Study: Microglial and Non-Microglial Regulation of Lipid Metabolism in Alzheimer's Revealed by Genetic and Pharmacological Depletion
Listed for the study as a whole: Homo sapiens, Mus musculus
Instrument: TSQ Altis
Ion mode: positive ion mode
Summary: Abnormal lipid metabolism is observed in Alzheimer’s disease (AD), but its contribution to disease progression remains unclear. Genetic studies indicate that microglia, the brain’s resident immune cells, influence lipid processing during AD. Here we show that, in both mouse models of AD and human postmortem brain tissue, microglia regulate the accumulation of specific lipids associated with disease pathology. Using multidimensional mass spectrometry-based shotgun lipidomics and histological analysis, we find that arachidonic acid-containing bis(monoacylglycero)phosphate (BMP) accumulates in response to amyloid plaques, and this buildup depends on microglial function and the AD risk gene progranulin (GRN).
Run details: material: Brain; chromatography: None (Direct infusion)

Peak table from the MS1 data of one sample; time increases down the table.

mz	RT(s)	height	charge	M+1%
710.0	3	3.6e5	-	-
549.9	5	5.5e5	-	-
685.0	5	3.2e5	-	-
569.9	5	3.0e5	-	-
945.0	6	4.6e5	-	-
650.9	6	3.2e5	-	-
668.2	6	4.4e5	-	-
596.9	7	4.3e5	-	-
619.6	7	3.7e5	-	-
873.6	7	3.3e5	-	-
720.7	7	3.6e5	-	-
932.3	8	4.1e5	-	-
505.9	8	3.2e5	-	-
632.5	8	4.3e5	-	-
566.3	8	3.4e5	-	-
678.7	8	3.2e5	-	-
556.7	9	5.4e5	-	-
557.6	9	4.8e5	-	-
510.9	9	4.0e5	-	-
622.7	9	3.4e5	-	-
938.5	9	3.1e5	-	-
583.3	10	5.7e5	-	-
600.5	10	4.9e5	-	-
659.9	10	4.1e5	-	-
928.0	10	3.3e5	-	-
553.7	10	4.3e5	-	-
531.2	10	3.4e5	-	-
703.5	10	3.2e5	-	-
656.5	10	3.1e5	-	-
588.2	10	3.1e5	-	-
914.8	11	3.4e5	-	-
885.5	11	3.1e5	-	-
718.7	11	4.6e5	-	-
668.1	12	3.8e5	-	-
874.2	12	3.4e5	-	-
558.7	12	4.7e5	-	-
602.6	12	3.4e5	-	-
611.3	13	4.1e5	-	-
709.8	13	3.5e5	-	-
639.8	13	3.4e5	-	-
559.1	14	6.2e5	-	-
730.7	14	5.1e5	-	-
598.7	14	3.6e5	-	-
655.5	14	3.3e5	-	-
558.1	14	3.2e5	-	-
672.7	14	3.1e5	-	-
852.1	15	5.2e5	-	-
706.8	15	3.9e5	-	-
556.5	15	4.3e5	-	-
554.8	15	4.0e5	-	-
607.1	16	6.4e5	-	-
748.2	16	4.4e5	-	-
714.7	16	3.8e5	-	-
778.0	16	3.7e5	-	-
672.3	16	3.7e5	-	-
956.6	16	3.6e5	-	-
954.8	16	3.6e5	-	-
601.8	16	3.5e5	-	-
552.8	16	3.4e5	-	-
989.2	16	3.4e5	-	-
992.4	16	3.3e5	-	-
612.5	16	3.3e5	-	-
582.2	16	3.2e5	-	-
881.0	16	3.2e5	-	-
664.1	16	3.2e5	-	-
569.4	16	5.8e5	-	-
870.8	16	4.4e5	-	-
639.0	16	3.8e5	-	-
646.7	16	3.7e5	-	-
599.5	16	3.4e5	-	-
955.5	16	3.1e5	-	-
686.7	17	5.6e5	-	-
533.0	17	4.5e5	-	-
537.8	17	4.4e5	-	-
551.0	17	4.2e5	-	-
963.5	17	3.7e5	-	-
684.7	17	3.7e5	-	-
973.5	17	3.5e5	-	-
924.2	17	3.5e5	-	-
597.0	17	4.4e5	1	62
572.6	17	3.9e5	-	-
662.4	17	3.8e5	-	-
691.9	17	3.4e5	-	-
658.9	17	3.0e5	-	-
563.6	17	3.0e5	-	-
585.0	18	4.3e5	-	-
857.0	18	4.0e5	-	-
663.7	18	3.6e5	-	-
907.0	18	3.4e5	-	-
702.4	18	3.4e5	-	-
851.0	18	3.3e5	-	-
920.8	18	3.1e5	-	-
645.5	18	4.6e5	-	-
532.3	18	4.1e5	-	-
586.3	18	3.6e5	-	-
978.6	18	3.1e5	-	-
780.0	19	5.0e5	-	-
717.6	19	4.5e5	-	-
891.6	19	3.9e5	-	-
872.8	19	3.4e5	-	-
